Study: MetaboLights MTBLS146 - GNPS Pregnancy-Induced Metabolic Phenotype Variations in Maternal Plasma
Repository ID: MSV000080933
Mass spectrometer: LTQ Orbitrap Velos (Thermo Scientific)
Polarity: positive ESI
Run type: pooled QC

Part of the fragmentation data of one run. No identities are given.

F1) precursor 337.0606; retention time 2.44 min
```text
132.0378 [8]
138.0967 [7]
146.0652 [5]
160.0667 [4]
175.1006 [24]
178.0377 [4]
203.0630 [100]
204.0286 [72]
217.0651 [67]
221.0618 [12]
233.1006 [18]
235.1092 [3]
247.1113 [94]
275.1080 [6]
279.1381 [62]
291.1197 [16]
293.1384 [12]
319.1289 [3]
```

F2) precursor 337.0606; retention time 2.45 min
```text
132.0447 [8]
138.0702 [6]
146.0747 [4]
160.0807 [4]
175.0790 [22]
178.0328 [4]
203.1240 [100]
204.0293 [68]
213.0994 [3]
217.0907 [64]
221.0721 [12]
233.0927 [17]
235.1337 [3]
247.1351 [92]
275.1146 [7]
279.1180 [63]
291.1030 [17]
293.1545 [12]
```

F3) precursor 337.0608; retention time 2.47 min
```text
132.0420 [7]
138.0767 [6]
146.0650 [5]
160.0741 [4]
175.0771 [23]
178.0261 [4]
203.0902 [100]
204.0335 [71]
213.0728 [3]
217.0701 [68]
221.0882 [12]
233.1250 [20]
235.1317 [4]
247.1073 [98]
275.1039 [6]
277.0363 [3]
279.1450 [66]
291.1204 [16]
293.1367 [12]
```

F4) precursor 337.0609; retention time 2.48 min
```text
132.0097 [8]
138.0671 [7]
146.0288 [5]
160.0577 [4]
175.0572 [24]
178.0430 [5]
203.0754 [100]
204.0040 [66]
217.0441 [62]
221.0706 [12]
233.0845 [19]
235.0684 [3]
247.0680 [94]
275.1314 [7]
279.1049 [62]
291.0934 [17]
293.1012 [12]
```

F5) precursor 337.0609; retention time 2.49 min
```text
132.0546 [8]
138.1073 [7]
146.0728 [4]
160.0791 [4]
175.0972 [24]
178.0607 [5]
203.1161 [100]
204.0385 [76]
217.0959 [69]
221.1019 [13]
233.1052 [20]
247.1448 [97]
275.1543 [9]
279.1401 [70]
291.1225 [16]
293.1647 [13]
319.1815 [3]
```

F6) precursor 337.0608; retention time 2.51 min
```text
132.0438 [7]
138.1018 [7]
146.0357 [5]
160.0774 [4]
175.0695 [25]
178.0329 [4]
203.0850 [100]
204.0159 [75]
213.0600 [3]
217.0743 [69]
221.1130 [13]
233.0771 [22]
247.1009 [99]
275.1180 [7]
279.1338 [66]
291.1007 [16]
293.1404 [13]
319.0652 [3]
```

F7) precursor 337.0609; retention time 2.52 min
```text
132.0835 [8]
138.1425 [7]
146.1135 [5]
160.1349 [3]
175.1047 [22]
178.0552 [5]
203.1339 [100]
204.0723 [70]
217.1103 [65]
221.1253 [12]
233.1317 [20]
235.2112 [4]
247.1541 [93]
275.1771 [6]
279.1846 [63]
291.1053 [15]
293.1914 [12]
319.2872 [3]
```

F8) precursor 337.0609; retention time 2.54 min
```text
132.0459 [7]
138.0887 [7]
146.0498 [4]
175.0564 [22]
178.0162 [5]
203.0892 [100]
204.0136 [68]
217.0720 [61]
221.0721 [13]
233.0723 [21]
235.0871 [3]
247.0994 [93]
275.1186 [7]
279.1094 [60]
291.1198 [15]
293.1380 [10]
```

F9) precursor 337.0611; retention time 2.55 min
```text
132.0592 [7]
138.1155 [7]
146.0554 [4]
175.1032 [23]
178.0135 [4]
203.1036 [100]
204.0367 [72]
217.0610 [64]
221.0840 [12]
233.0936 [20]
247.1105 [96]
275.1322 [7]
279.1341 [62]
291.1258 [13]
293.1637 [13]
```

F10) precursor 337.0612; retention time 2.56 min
```text
132.0669 [8]
138.1223 [7]
146.0752 [4]
175.1001 [23]
178.0753 [4]
203.1164 [100]
204.0437 [71]
213.1052 [3]
217.1070 [66]
221.0999 [12]
233.1148 [20]
235.1180 [4]
247.1227 [93]
275.1682 [7]
279.1404 [63]
291.1367 [16]
293.1640 [13]
```

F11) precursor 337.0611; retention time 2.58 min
```text
132.0625 [8]
138.0950 [7]
146.0859 [5]
160.1218 [3]
175.0968 [25]
178.0514 [4]
203.0979 [100]
204.0376 [72]
217.1051 [68]
221.1166 [13]
233.0882 [19]
235.1134 [4]
247.1238 [94]
275.1199 [6]
279.1414 [66]
291.1187 [14]
293.1461 [13]
```

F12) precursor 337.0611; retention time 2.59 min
```text
132.0818 [7]
138.1305 [7]
146.1010 [4]
175.1042 [22]
178.0078 [4]
203.1116 [100]
204.0424 [67]
217.0899 [64]
221.1005 [12]
233.1043 [20]
235.1037 [3]
247.1320 [91]
275.1579 [7]
277.1032 [3]
279.1215 [66]
291.0996 [13]
293.1389 [11]
```

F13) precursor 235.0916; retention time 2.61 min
```text
102.0840 [8]
160.0604 [10]
189.0674 [23]
217.0813 [100]
```

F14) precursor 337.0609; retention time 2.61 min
```text
132.0544 [7]
138.0790 [7]
146.0589 [4]
160.0820 [4]
175.0981 [24]
178.0900 [3]
203.1208 [100]
204.0496 [73]
217.0948 [69]
221.1107 [13]
233.1055 [21]
235.1458 [4]
247.1192 [98]
275.1724 [7]
277.2126 [3]
279.1502 [65]
291.1395 [16]
293.1616 [12]
319.1902 [4]
```

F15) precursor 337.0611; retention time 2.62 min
```text
132.0508 [7]
138.1077 [6]
146.1051 [4]
160.1161 [4]
175.1146 [22]
178.0951 [4]
203.1038 [100]
204.0469 [69]
217.1069 [64]
221.0973 [11]
233.0943 [18]
235.0863 [3]
247.1517 [90]
275.1161 [7]
279.1583 [66]
291.0946 [15]
293.1759 [10]
```

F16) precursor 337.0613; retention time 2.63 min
```text
132.0822 [7]
138.0946 [6]
146.0396 [3]
160.0955 [3]
175.0653 [22]
178.0493 [4]
203.0978 [100]
204.0250 [67]
217.0829 [61]
221.1083 [11]
233.0994 [19]
247.0939 [87]
247.7495 [3]
275.0956 [7]
277.1123 [3]
279.0983 [60]
291.1067 [13]
293.1397 [13]
```

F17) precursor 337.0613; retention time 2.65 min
```text
132.0258 [8]
138.0781 [6]
146.0499 [4]
160.0817 [3]
175.0788 [23]
178.1033 [4]
203.0784 [100]
204.0030 [70]
217.0908 [62]
221.0763 [12]
233.1016 [21]
235.1428 [4]
247.1121 [94]
275.1120 [7]
279.1335 [63]
291.1060 [15]
293.1351 [13]
319.1392 [3]
```

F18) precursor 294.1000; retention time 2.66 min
```text
132.1039 [18]
133.0909 [13]
160.0908 [100]
161.0533 [96]
247.1691 [4]
248.1145 [14]
```

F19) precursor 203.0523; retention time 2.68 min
```text
72.0054 [5]
88.1012 [10]
100.0794 [50]
117.0932 [7]
118.0431 [19]
129.1569 [13]
131.1128 [6]
133.1367 [9]
143.0560 [51]
146.0529 [7]
147.1698 [10]
150.1514 [7]
157.1156 [12]
158.0689 [16]
159.0439 [12]
160.0504 [26]
171.0662 [8]
172.1458 [26]
175.1479 [14]
185.0746 [100]
186.1443 [12]
188.0892 [5]
```

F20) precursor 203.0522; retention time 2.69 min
```text
88.1097 [21]
100.1124 [89]
105.0008 [7]
113.0543 [5]
116.0393 [16]
126.1159 [15]
133.1623 [21]
143.0114 [31]
145.0572 [4]
145.9341 [7]
147.0917 [7]
150.1148 [8]
157.0445 [14]
158.1511 [21]
159.1389 [16]
160.0746 [21]
161.0946 [14]
171.1310 [6]
172.1715 [17]
175.1493 [24]
185.0396 [100]
186.1078 [28]
```

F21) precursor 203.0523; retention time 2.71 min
```text
100.0846 [42]
105.0307 [6]
116.1471 [9]
118.0423 [12]
125.0975 [21]
129.1111 [14]
133.1505 [14]
143.1690 [44]
147.1819 [9]
150.1431 [9]
157.0946 [12]
158.1222 [17]
159.0971 [8]
160.1379 [24]
161.2009 [7]
175.0681 [13]
185.1342 [100]
186.0834 [25]
188.2152 [3]
```

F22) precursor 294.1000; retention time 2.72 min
```text
132.1173 [18]
133.1181 [10]
160.0774 [100]
161.0607 [84]
247.1499 [6]
248.1142 [13]
```

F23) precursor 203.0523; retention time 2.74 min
```text
88.0800 [24]
100.0851 [74]
105.1244 [10]
116.0856 [35]
118.1441 [22]
119.1471 [8]
133.1670 [25]
143.0616 [52]
146.0783 [7]
150.1830 [13]
157.1196 [26]
158.1042 [18]
159.1773 [22]
160.1662 [11]
161.2088 [12]
172.1052 [23]
174.1078 [8]
175.1645 [35]
176.1527 [5]
185.0969 [100]
186.1472 [23]
188.2241 [5]
```

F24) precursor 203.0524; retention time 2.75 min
```text
72.0946 [4]
115.1132 [8]
118.0988 [17]
125.1590 [26]
126.1566 [16]
131.1743 [5]
133.1259 [18]
143.0554 [51]
146.0298 [6]
147.1344 [5]
150.0047 [5]
157.1387 [20]
158.1548 [24]
159.1090 [14]
160.1013 [17]
161.1266 [5]
171.1086 [6]
172.1394 [22]
175.0998 [11]
185.0856 [100]
185.9413 [14]
```

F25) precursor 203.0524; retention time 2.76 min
```text
88.0752 [26]
100.1372 [39]
105.0707 [6]
115.0709 [12]
118.1546 [13]
125.1574 [21]
126.1140 [13]
129.1440 [10]
133.1434 [22]
143.1306 [34]
147.1380 [7]
150.0729 [10]
157.0892 [31]
158.1820 [25]
159.1780 [12]
160.1306 [15]
161.1561 [9]
172.0667 [17]
173.1041 [8]
175.1211 [28]
185.1221 [100]
186.0539 [16]
```

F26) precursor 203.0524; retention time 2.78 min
```text
88.0710 [26]
104.9693 [5]
107.1208 [5]
115.0237 [6]
117.1409 [5]
118.0637 [15]
125.0881 [22]
126.1548 [17]
131.0768 [13]
143.0417 [59]
150.1623 [7]
157.0208 [33]
158.1662 [34]
159.1202 [17]
160.0919 [23]
171.2105 [11]
172.1515 [26]
173.0688 [9]
175.0761 [31]
185.0643 [100]
185.9655 [37]
188.0989 [7]
```

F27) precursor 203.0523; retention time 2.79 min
```text
100.0983 [42]
105.1198 [9]
113.1383 [9]
116.1453 [26]
118.1161 [15]
119.1332 [7]
128.1327 [6]
129.1344 [21]
131.0565 [7]
133.1484 [13]
143.1445 [53]
147.1724 [10]
150.1037 [10]
157.1863 [20]
159.1155 [19]
159.9766 [15]
161.0688 [19]
172.2047 [23]
173.0593 [6]
175.1316 [29]
185.0779 [100]
185.9942 [26]
```

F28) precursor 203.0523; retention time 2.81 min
```text
88.0812 [19]
113.1043 [8]
116.1449 [18]
118.0943 [23]
119.0816 [6]
125.1214 [14]
126.1064 [16]
129.1605 [16]
131.1175 [10]
133.1260 [26]
135.0910 [6]
143.0978 [64]
147.1319 [15]
150.0805 [8]
157.0909 [29]
158.1379 [16]
159.2024 [17]
160.0588 [29]
172.1243 [31]
175.1058 [31]
185.0161 [100]
185.9595 [17]
```

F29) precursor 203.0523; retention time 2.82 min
```text
88.0792 [14]
100.0943 [35]
115.1137 [10]
116.1587 [27]
118.1088 [17]
125.1256 [18]
126.1477 [17]
133.1500 [31]
135.1035 [8]
143.0572 [23]
150.0799 [9]
157.0444 [28]
158.1197 [26]
159.1522 [11]
160.1411 [19]
161.1140 [12]
171.0712 [7]
172.1175 [27]
175.1358 [33]
185.0644 [100]
186.0675 [14]
188.0499 [7]
```

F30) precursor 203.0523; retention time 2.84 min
```text
88.0386 [19]
105.0734 [7]
115.1384 [12]
116.1113 [29]
118.0862 [23]
129.1218 [27]
133.1471 [17]
143.0101 [50]
145.1425 [7]
146.1694 [6]
150.1658 [8]
156.9923 [20]
158.1508 [28]
159.2025 [22]
160.1789 [23]
161.1976 [16]
165.0860 [6]
171.0199 [13]
172.2088 [32]
175.0959 [30]
185.0472 [100]
186.0168 [25]
```

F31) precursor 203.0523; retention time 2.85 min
```text
88.0065 [13]
100.0532 [25]
115.1323 [8]
116.1464 [20]
118.1002 [10]
125.1368 [11]
131.1619 [10]
133.1068 [18]
143.0638 [45]
147.1580 [14]
150.1328 [11]
157.0631 [18]
158.1851 [21]
159.0520 [22]
160.1572 [20]
161.1365 [20]
170.9200 [12]
172.2048 [22]
174.9967 [54]
185.0560 [100]
185.9900 [17]
188.0490 [9]
```

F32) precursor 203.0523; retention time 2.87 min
```text
88.1024 [28]
105.0841 [14]
115.1211 [12]
116.1534 [20]
117.0861 [9]
118.0823 [22]
125.1566 [18]
126.1497 [14]
129.1718 [16]
133.1413 [15]
143.0797 [72]
147.1478 [17]
150.1683 [15]
157.1127 [32]
158.1035 [25]
159.0010 [20]
160.0328 [21]
171.1833 [17]
172.1437 [25]
175.1096 [30]
185.0559 [100]
186.0461 [26]
```

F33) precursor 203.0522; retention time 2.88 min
```text
83.0709 [6]
88.0954 [20]
114.1467 [10]
116.1418 [32]
118.1047 [19]
121.1204 [8]
129.1032 [16]
135.1257 [8]
143.0987 [33]
145.1412 [5]
155.1663 [6]
157.0897 [24]
158.1378 [23]
159.1389 [22]
160.1513 [13]
161.1805 [9]
171.0742 [8]
172.1614 [24]
175.1414 [47]
185.1249 [100]
186.1275 [18]
188.0463 [7]
```

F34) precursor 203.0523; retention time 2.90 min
```text
88.1251 [13]
100.0900 [29]
111.9094 [7]
114.1549 [5]
116.1072 [20]
118.1448 [12]
131.1291 [4]
133.1672 [15]
143.1311 [40]
147.1459 [10]
150.1275 [6]
155.1773 [4]
157.1452 [29]
158.1442 [22]
159.1850 [20]
160.1058 [8]
171.1155 [9]
172.1836 [19]
175.1826 [40]
185.0383 [100]
186.0321 [9]
187.9817 [5]
```

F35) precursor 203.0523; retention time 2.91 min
```text
100.1304 [18]
115.1290 [10]
116.0765 [28]
118.0099 [17]
131.1154 [18]
133.1370 [15]
142.9887 [32]
145.1548 [5]
147.1886 [7]
150.0393 [6]
157.0154 [17]
158.1116 [15]
159.0948 [27]
160.1093 [26]
161.1329 [18]
167.1066 [6]
171.0269 [11]
172.0921 [16]
173.0164 [6]
175.1158 [32]
185.0508 [100]
186.1778 [14]
```

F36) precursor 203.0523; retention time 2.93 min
```text
88.0876 [12]
99.1292 [7]
116.0941 [34]
118.1329 [12]
125.1627 [21]
126.1621 [11]
129.1178 [28]
131.0276 [17]
133.1239 [16]
143.1095 [35]
147.1919 [13]
150.0333 [8]
157.0209 [22]
158.1617 [21]
159.0995 [26]
160.0783 [41]
161.1502 [13]
171.0841 [11]
172.0682 [23]
175.1738 [43]
185.1031 [100]
186.0935 [22]
```

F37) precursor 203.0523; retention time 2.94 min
```text
113.1485 [7]
115.1296 [6]
116.1266 [17]
118.1134 [24]
129.1071 [20]
131.1443 [13]
133.1675 [15]
143.1181 [59]
147.1497 [9]
150.0383 [13]
157.0926 [27]
158.1448 [17]
159.1289 [23]
160.1324 [14]
161.1978 [5]
167.1416 [5]
171.0825 [6]
172.2154 [11]
175.1454 [49]
183.0588 [5]
185.1004 [100]
186.1548 [12]
```

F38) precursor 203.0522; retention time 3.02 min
```text
83.1123 [4]
118.1214 [31]
121.1519 [8]
131.1477 [17]
133.1614 [17]
135.0674 [6]
143.1084 [49]
146.1903 [8]
150.1523 [18]
157.0587 [50]
158.1545 [17]
159.0724 [29]
160.1037 [13]
161.1683 [30]
167.1951 [4]
171.1211 [11]
173.1021 [8]
175.1510 [43]
175.8348 [4]
184.1254 [3]
185.0883 [100]
185.9956 [13]
```

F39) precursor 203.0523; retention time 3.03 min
```text
88.1149 [18]
115.1375 [7]
116.0658 [24]
118.1544 [8]
125.0669 [12]
126.1522 [6]
131.1534 [13]
133.0832 [20]
139.0323 [5]
143.0811 [23]
145.0743 [11]
147.1936 [19]
150.0880 [22]
157.0323 [44]
159.1967 [25]
160.1618 [26]
161.1257 [19]
171.1373 [17]
172.1918 [22]
175.1172 [47]
185.0851 [100]
186.0845 [11]
```

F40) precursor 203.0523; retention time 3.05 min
```text
88.0679 [10]
100.1128 [20]
113.1208 [9]
118.1186 [15]
119.1307 [7]
131.9706 [5]
133.1295 [27]
135.0695 [6]
143.0344 [34]
147.1914 [8]
150.1589 [20]
157.0522 [28]
158.2051 [11]
159.1056 [20]
160.1248 [19]
161.1884 [20]
171.0943 [16]
172.1742 [14]
173.0740 [6]
175.1946 [40]
185.0722 [100]
186.0265 [15]
```

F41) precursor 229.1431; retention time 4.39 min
```text
111.0721 [5]
129.1024 [35]
141.1103 [4]
142.0587 [11]
147.0513 [44]
193.1004 [12]
211.1125 [100]
```

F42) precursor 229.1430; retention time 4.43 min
```text
111.0829 [7]
129.1022 [35]
141.1372 [5]
142.1431 [12]
147.1105 [38]
193.1417 [12]
211.1660 [100]
```

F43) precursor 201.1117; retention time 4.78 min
```text
101.0867 [4]
111.0839 [29]
129.0608 [97]
147.0811 [7]
165.1269 [3]
168.9844 [5]
183.0820 [100]
```

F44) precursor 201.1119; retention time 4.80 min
```text
101.1047 [5]
111.0651 [28]
129.0535 [95]
147.0703 [7]
165.0735 [3]
169.0306 [5]
183.0715 [100]
```

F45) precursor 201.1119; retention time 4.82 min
```text
101.1187 [5]
111.0911 [29]
129.0840 [99]
147.0597 [8]
168.9902 [5]
183.0707 [100]
```

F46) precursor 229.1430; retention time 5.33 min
```text
111.1090 [5]
129.1031 [35]
141.1402 [4]
142.1082 [7]
147.0893 [44]
193.1363 [12]
211.1589 [100]
```

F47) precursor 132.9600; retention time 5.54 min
```text
87.1071 [43]
88.0599 [11]
88.9901 [100]
90.0760 [6]
91.0860 [8]
101.0756 [8]
105.0799 [19]
115.0154 [24]
```

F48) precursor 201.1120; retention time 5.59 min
```text
111.1005 [29]
129.0665 [96]
147.0871 [7]
169.0132 [7]
183.0961 [100]
```

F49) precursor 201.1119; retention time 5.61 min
```text
101.1393 [4]
111.1221 [29]
129.0808 [96]
147.0710 [7]
169.0189 [6]
183.0922 [100]
```

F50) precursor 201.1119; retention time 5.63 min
```text
101.0811 [4]
111.1003 [27]
129.0828 [96]
147.0984 [7]
169.0243 [7]
183.0938 [100]
```

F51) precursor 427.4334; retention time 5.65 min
```text
357.4297 [4]
394.9748 [14]
395.7063 [100]
413.4333 [6]
```

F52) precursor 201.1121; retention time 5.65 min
```text
111.0978 [29]
129.1118 [99]
147.0645 [7]
169.0315 [7]
183.0896 [100]
```

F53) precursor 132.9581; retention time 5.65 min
```text
86.1221 [40]
87.0915 [37]
88.9852 [100]
90.1033 [5]
91.0612 [9]
97.1344 [8]
101.0207 [8]
105.0848 [17]
114.9998 [25]
```

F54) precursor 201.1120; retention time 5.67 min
```text
101.0987 [4]
111.1225 [29]
129.0638 [100]
147.0908 [6]
155.0139 [3]
165.0979 [3]
169.0246 [6]
183.1176 [98]
```

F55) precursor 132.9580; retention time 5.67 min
```text
73.0623 [3]
87.1241 [32]
88.0637 [9]
89.0009 [100]
97.1029 [9]
101.1265 [7]
105.0895 [14]
115.0527 [24]
```

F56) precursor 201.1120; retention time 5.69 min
```text
101.1199 [4]
111.0882 [27]
129.0714 [91]
147.0795 [6]
169.0301 [5]
183.1132 [100]
```

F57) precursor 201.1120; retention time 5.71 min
```text
101.0742 [4]
111.0967 [29]
129.0496 [96]
147.0723 [6]
168.9925 [7]
183.0607 [100]
```

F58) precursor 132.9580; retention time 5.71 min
```text
87.1021 [39]
88.0424 [10]
89.0153 [100]
90.0088 [6]
91.0653 [7]
97.0522 [9]
101.0204 [8]
105.0993 [15]
114.9651 [24]
```

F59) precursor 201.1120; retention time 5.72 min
```text
101.1087 [5]
111.0971 [30]
129.0708 [100]
147.0496 [6]
168.9958 [7]
183.1194 [97]
```

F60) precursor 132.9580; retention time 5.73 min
```text
87.1224 [34]
89.0238 [100]
90.0297 [5]
91.0648 [6]
97.0573 [7]
101.0511 [7]
115.1136 [22]
```

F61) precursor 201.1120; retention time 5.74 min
```text
101.0846 [5]
111.0599 [29]
129.0704 [95]
147.0695 [6]
169.0105 [7]
183.0938 [100]
```

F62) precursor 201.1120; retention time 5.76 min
```text
101.1193 [4]
111.1142 [30]
129.0913 [100]
147.0741 [6]
169.0378 [6]
183.1079 [96]
```

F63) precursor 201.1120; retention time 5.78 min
```text
101.1330 [4]
111.0982 [31]
129.0891 [100]
147.0911 [7]
169.1056 [6]
183.1234 [100]
```
